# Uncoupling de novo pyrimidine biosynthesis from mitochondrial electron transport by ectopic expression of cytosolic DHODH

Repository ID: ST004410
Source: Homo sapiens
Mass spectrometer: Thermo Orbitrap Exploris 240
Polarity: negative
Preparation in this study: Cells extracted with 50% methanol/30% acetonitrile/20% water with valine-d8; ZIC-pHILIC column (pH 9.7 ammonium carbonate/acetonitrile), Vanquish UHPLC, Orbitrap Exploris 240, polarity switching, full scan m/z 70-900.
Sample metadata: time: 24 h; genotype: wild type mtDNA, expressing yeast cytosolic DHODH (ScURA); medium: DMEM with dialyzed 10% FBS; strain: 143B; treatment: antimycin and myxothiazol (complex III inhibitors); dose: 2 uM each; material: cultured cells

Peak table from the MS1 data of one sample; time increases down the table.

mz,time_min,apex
377.982,22.41,1.8e5
244.906,22.42,1.4e5
140.978,22.44,2.3e5
271.228,22.44,1.6e5
102.064,22.45,1.4e5
61.998,22.47,8.2e5
60.999,22.49,5.8e5
60.987,22.50,6.7e5
157.087,22.52,1.7e5
224.166,22.52,1.5e5
115.076,22.53,2.1e5
221.155,22.55,1.6e5
89.043,22.57,2.3e5
410.986,22.57,1.1e5
285.271,22.58,1.7e5
131.071,22.58,1.4e5
68.996,22.60,2.0e5
237.134,22.61,2.2e5
178.903,22.61,1.7e5
91.022,22.66,7.7e5
143.108,22.66,2.3e5
157.087,22.66,2.1e5
166.994,22.68,1.5e5
281.161,22.71,1.5e5
270.216,22.73,1.4e5
221.155,22.74,1.6e5
115.004,22.76,1.9e5
244.906,22.76,1.6e5
430.993,22.77,1.2e5
269.249,22.81,3.1e5
311.169,22.87,2.3e5
293.176,22.90,2.5e5
226.864,22.95,4.9e5
